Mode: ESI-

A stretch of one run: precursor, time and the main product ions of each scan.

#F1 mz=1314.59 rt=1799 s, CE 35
# 质荷比,相对强度 (%)
1268.30,100

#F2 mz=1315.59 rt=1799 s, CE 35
# 质荷比,相对强度 (%)
1268.36,100
1269.41,13

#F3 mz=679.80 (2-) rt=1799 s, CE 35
# 质荷比,相对强度 (%)
656.61,100
1268.35,37
1269.43,18
1313.88,4
657.69,3
1136.23,3
1315.05,2
658.67,2

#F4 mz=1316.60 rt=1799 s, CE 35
# 质荷比,相对强度 (%)
1268.31,100
1269.29,61
1270.35,7

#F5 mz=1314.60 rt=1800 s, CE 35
# 质荷比,相对强度 (%)
1268.26,100

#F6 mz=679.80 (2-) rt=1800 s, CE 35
# 质荷比,相对强度 (%)
656.64,100
1268.30,38
1269.37,16
1314.04,5
657.88,3
1136.23,3
1106.34,2
658.92,2
1137.37,2

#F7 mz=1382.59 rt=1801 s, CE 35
# 质荷比,相对强度 (%)
1336.15,100
1268.39,7
1290.37,2

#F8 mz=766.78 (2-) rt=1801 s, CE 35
# 质荷比,相对强度 (%)
1314.05,100
1268.26,55
1314.95,34
1269.14,26
1313.41,14
720.93,11
718.96,7
475.01,6
698.89,5
1307.15,4
719.90,4
1308.62,3
696.84,3
592.39,3
699.95,2
723.31,2
697.50,2
640.18,2
218.76,2
749.43,2

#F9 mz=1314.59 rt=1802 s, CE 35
# 质荷比,相对强度 (%)
1268.26,100

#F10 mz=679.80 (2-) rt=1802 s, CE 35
# 质荷比,相对强度 (%)
656.69,100
1268.30,35
1269.32,17
1314.07,4
1136.30,3
657.76,3
1315.11,2

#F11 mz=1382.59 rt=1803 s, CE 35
# 质荷比,相对强度 (%)
1336.21,100
1268.29,6
1335.58,6
1290.33,3
1334.19,2

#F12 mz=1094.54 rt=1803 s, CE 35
# 质荷比,相对强度 (%)
1048.19,100
1046.29,4

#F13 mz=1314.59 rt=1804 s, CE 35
# 质荷比,相对强度 (%)
1268.29,100

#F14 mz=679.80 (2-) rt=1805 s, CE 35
# 质荷比,相对强度 (%)
656.62,100
1268.33,37
1269.38,15
516.09,4
1313.91,3
657.94,3
1314.92,3
1136.21,2
1106.42,2
658.98,2

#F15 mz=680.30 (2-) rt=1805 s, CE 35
# 质荷比,相对强度 (%)
656.50,100
657.14,52
1268.30,40
1269.28,24
1314.14,8
1270.26,6
1136.32,4
516.11,4
659.08,3
658.28,2
1315.22,2

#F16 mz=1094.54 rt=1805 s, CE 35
# 质荷比,相对强度 (%)
1048.25,100
1047.61,10
1046.19,3

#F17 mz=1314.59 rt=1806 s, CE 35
# 质荷比,相对强度 (%)
1268.26,100

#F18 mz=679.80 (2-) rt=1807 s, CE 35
# 质荷比,相对强度 (%)
656.65,100
1268.30,36
1269.39,14
516.05,7
1314.21,5
1136.33,4
515.07,3

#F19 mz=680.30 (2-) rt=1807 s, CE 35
# 质荷比,相对强度 (%)
656.47,100
657.16,50
1268.28,40
1269.30,23
516.02,7
1314.05,6
1270.35,5
515.10,5
1136.38,4
1314.89,3
658.53,3
517.00,3
1137.41,3

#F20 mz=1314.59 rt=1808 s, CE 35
# 质荷比,相对强度 (%)
1268.31,100

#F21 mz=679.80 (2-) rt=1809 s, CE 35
# 质荷比,相对强度 (%)
656.62,100
1268.29,35
1269.28,15
516.03,10
1313.94,6
1136.34,4
515.05,3
517.08,2

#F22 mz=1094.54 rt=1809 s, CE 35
# 质荷比,相对强度 (%)
1048.37,100

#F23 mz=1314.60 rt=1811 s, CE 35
# 质荷比,相对强度 (%)
1268.26,100
1106.25,3
1266.15,2

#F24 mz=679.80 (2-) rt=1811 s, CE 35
# 质荷比,相对强度 (%)
656.67,100
1268.32,31
1269.37,18
516.03,13
514.99,4
1314.04,4
610.13,4
1136.32,3
633.84,3
657.73,3
632.79,3
517.15,3
1106.17,3
659.15,2

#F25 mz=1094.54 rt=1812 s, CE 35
# 质荷比,相对强度 (%)
1048.24,100

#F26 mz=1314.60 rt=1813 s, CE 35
# 质荷比,相对强度 (%)
1268.22,100
1106.23,4
1266.23,4
1107.34,2

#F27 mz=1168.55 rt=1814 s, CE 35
# 质荷比,相对强度 (%)
1104.20,100
1122.18,31
1044.35,8
1005.90,2

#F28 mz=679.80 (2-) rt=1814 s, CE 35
# 质荷比,相对强度 (%)
656.65,100
1268.32,37
1269.35,18
516.20,6
1136.25,6
515.34,5
632.89,5
1313.90,3
610.04,3
658.28,3
655.65,3
1106.27,2

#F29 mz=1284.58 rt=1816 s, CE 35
# 质荷比,相对强度 (%)
1238.33,100
1120.24,2

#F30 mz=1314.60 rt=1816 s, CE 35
# 质荷比,相对强度 (%)
1268.26,100
1106.26,7
1267.23,6
1266.05,5
1107.37,3

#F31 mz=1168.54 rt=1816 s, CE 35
# 质荷比,相对强度 (%)
1104.22,100
1122.27,28
1044.29,8

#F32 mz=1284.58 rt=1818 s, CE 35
# 质荷比,相对强度 (%)
1238.29,100

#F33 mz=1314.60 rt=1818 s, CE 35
# 质荷比,相对强度 (%)
1268.36,100
1267.73,21
1106.31,10
1266.17,9
1107.33,6
1248.10,3

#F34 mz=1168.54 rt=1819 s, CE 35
# 质荷比,相对强度 (%)
1104.24,100
1122.20,31
1044.21,9
1121.47,3

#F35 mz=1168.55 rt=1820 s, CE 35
# 质荷比,相对强度 (%)
1104.20,100
1122.18,32
1044.34,9
1005.82,3

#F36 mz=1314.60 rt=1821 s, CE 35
# 质荷比,相对强度 (%)
1268.30,100
1106.27,13
1267.23,8
1266.23,8
1107.25,6
1248.07,3
1249.18,2

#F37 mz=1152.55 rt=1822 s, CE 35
# 质荷比,相对强度 (%)
1106.17,100
1104.25,7

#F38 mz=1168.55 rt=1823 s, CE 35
# 质荷比,相对强度 (%)
1104.17,100
1122.20,29
1044.21,7

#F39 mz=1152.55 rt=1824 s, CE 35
# 质荷比,相对强度 (%)
1106.26,100
1105.62,11
1104.25,5

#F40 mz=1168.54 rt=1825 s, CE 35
# 质荷比,相对强度 (%)
1104.20,100
1122.17,32
1044.27,7

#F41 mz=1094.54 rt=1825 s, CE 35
# 质荷比,相对强度 (%)
1048.37,100
1047.65,6

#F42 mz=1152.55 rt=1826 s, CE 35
# 质荷比,相对强度 (%)
1106.23,100
1105.61,10
1104.22,5

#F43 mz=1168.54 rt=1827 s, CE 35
# 质荷比,相对强度 (%)
1104.31,100
1122.14,32
1044.24,7

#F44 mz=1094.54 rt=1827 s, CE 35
# 质荷比,相对强度 (%)
1048.26,100

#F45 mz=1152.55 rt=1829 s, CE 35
# 质荷比,相对强度 (%)
1106.18,100
1104.24,8

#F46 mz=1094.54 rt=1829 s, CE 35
# 质荷比,相对强度 (%)
1048.21,100

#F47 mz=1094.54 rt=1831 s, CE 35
# 质荷比,相对强度 (%)
1048.23,100

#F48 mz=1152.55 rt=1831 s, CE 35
# 质荷比,相对强度 (%)
1106.19,100
1104.25,13

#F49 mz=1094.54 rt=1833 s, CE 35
# 质荷比,相对强度 (%)
1048.24,100
1046.27,3

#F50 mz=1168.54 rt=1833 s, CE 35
# 质荷比,相对强度 (%)
1104.34,100
1122.14,34
1103.71,12
1044.22,8
1120.20,3
1005.79,3

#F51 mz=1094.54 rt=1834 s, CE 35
# 质荷比,相对强度 (%)
1048.23,100
1046.36,3
